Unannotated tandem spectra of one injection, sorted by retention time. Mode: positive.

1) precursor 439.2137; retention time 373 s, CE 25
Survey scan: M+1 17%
```text
[88.1128,351]
[97.4821,96]
[102.1283,1000]
[129.0092,49]
[224.6684,48]
```

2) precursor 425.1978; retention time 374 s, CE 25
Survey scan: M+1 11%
```text
[88.1128,1000]
[90.9775,505]
[94.9128,255]
[102.1283,513]
[108.9119,284]
[220.9353,667]
[247.9981,281]
[288.9223,435]
```

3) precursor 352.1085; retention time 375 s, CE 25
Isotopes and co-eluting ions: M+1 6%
```text
[97.4788,129]
[97.4851,136]
[102.1283,1000]
[104.5606,59]
[127.0954,55]
[349.6096,58]
```

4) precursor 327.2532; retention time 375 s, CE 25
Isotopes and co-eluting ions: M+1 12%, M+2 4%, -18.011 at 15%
```text
[80.0049,312]
[81.0707,313]
[95.0859,550]
[110.9633,288]
[123.1178,363]
[126.0472,292]
[127.1120,741]
[204.2596,349]
[294.9899,296]
[327.2516,1000]
```

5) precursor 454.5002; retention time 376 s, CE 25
```text
[102.1282,275]
[103.1317,145]
[235.0808,65]
[454.4982,1000]
```

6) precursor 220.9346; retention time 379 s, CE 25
```text
[90.9773,1000]
```

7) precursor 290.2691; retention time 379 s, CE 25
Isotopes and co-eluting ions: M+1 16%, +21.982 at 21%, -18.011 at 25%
```text
[90.9775,51]
[106.0012,48]
[170.8206,47]
[221.8265,57]
[242.2485,127]
[290.2685,1000]
```

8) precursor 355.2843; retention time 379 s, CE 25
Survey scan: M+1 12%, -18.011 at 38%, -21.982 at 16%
```text
[97.4815,441]
[155.9562,352]
[320.4044,340]
[355.2817,1000]
```

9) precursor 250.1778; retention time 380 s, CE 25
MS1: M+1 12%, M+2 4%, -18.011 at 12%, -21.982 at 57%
```text
[102.1228,64]
[104.1057,66]
[145.9937,86]
[241.9878,155]
[250.1786,1000]
```

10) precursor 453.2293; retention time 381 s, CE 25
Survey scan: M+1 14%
```text
[102.1283,1000]
[349.8702,23]
[400.2532,28]
```

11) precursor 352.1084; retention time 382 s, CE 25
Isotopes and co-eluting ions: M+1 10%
```text
[97.4787,30]
[97.4842,53]
[102.1283,1000]
[102.5183,35]
[137.3920,26]
[180.7852,35]
[238.6928,33]
```

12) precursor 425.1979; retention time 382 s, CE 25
```text
[88.1126,1000]
[90.9773,448]
[97.4812,442]
[220.9345,455]
[319.6399,401]
```

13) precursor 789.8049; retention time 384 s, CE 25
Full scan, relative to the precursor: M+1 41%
```text
[162.9686,92]
[184.0730,235]
[565.6329,152]
[658.7904,104]
[724.8113,100]
[789.8024,1000]
```

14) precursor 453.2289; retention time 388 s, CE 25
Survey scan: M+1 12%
```text
[79.7558,29]
[97.4824,65]
[102.1283,1000]
[217.6942,25]
[287.7256,28]
[372.5854,25]
```

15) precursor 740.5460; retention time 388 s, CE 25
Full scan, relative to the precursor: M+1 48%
```text
[88.1127,1000]
[119.0858,35]
```

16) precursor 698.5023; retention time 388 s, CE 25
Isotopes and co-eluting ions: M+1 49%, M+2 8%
```text
[91.0548,21]
[111.0446,31]
[119.0859,1000]
[120.0892,21]
[129.0549,44]
[133.0649,19]
[135.0809,29]
[239.2365,15]
[385.2955,29]
[653.4417,40]
```

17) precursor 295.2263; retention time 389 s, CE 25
```text
[109.1008,794]
[219.8366,629]
[247.2072,630]
[277.2147,820]
[295.2256,1000]
```

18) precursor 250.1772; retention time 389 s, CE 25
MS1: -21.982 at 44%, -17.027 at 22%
```text
[91.0426,112]
[114.9846,96]
[241.9856,183]
[250.1784,1000]
```

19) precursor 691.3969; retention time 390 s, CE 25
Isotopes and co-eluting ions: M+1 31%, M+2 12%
```text
[111.9996,16]
[130.1001,14]
[184.0740,65]
[226.1917,16]
[381.4068,17]
[417.6560,18]
[488.1130,18]
[691.3972,1000]
```

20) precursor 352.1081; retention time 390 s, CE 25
```text
[80.9555,81]
[96.0987,79]
[102.1284,1000]
[127.0500,80]
[136.9764,82]
```

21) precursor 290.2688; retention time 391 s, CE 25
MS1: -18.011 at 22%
```text
[90.9769,86]
[164.9206,81]
[192.2330,53]
[242.2472,179]
[246.0503,69]
[290.2682,1000]
```

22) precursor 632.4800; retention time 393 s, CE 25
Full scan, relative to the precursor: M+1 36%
```text
[85.1020,18]
[102.1283,1000]
[159.0688,16]
[214.1527,16]
```

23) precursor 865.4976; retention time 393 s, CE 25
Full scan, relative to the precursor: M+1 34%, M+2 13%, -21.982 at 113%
```text
[80.9803,14]
[83.9503,15]
[124.9383,32]
[134.9936,14]
[447.0356,16]
[453.6656,14]
[463.2237,72]
[481.2323,45]
[509.2050,135]
[527.2154,75]
[648.4732,16]
[652.5479,15]
[865.4970,1000]
```

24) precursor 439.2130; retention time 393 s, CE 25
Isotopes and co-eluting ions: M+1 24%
```text
[88.1129,439]
[102.1281,1000]
[280.9164,95]
```

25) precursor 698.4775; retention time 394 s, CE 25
```text
[83.0498,11]
[91.0547,18]
[111.0445,24]
[119.0859,1000]
[120.0891,19]
[129.0546,39]
[133.0651,19]
[135.0806,29]
[239.2374,13]
[385.2944,30]
[653.4435,33]
```

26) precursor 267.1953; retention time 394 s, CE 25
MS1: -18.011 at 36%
```text
[121.1013,772]
[141.1420,447]
[249.1868,523]
[267.1950,1000]
```

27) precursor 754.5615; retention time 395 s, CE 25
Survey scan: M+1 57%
```text
[85.1019,31]
[102.1282,1000]
[119.0857,115]
[184.0734,40]
```

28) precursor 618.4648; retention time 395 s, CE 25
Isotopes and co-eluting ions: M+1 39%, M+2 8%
```text
[88.1128,1000]
[211.7730,40]
[450.3201,42]
```

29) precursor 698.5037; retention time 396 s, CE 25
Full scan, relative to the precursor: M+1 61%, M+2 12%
```text
[119.0859,1000]
[129.0548,35]
[279.2581,32]
[385.3001,52]
[394.7544,32]
[653.4396,66]
```

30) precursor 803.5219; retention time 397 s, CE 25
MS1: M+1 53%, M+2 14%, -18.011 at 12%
```text
[81.0706,80]
[108.9065,64]
[149.1321,73]
[184.0734,485]
[185.0781,84]
[230.1794,131]
[293.2275,100]
[339.2896,1000]
[380.0095,72]
[385.2735,98]
[554.4241,91]
[704.1489,69]
```

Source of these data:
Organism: Homo sapiens
Mass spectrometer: Thermo Q Exactive Orbitrap
Method: positive ion mode
Extract: methanol-chloroform lipid extraction
Medium: DMEM with 10% fetal bovine serum
Strain: RCC4
Genotype: STBD1 knockdown (shSTBD1)
Material: renal cancer cells
Title: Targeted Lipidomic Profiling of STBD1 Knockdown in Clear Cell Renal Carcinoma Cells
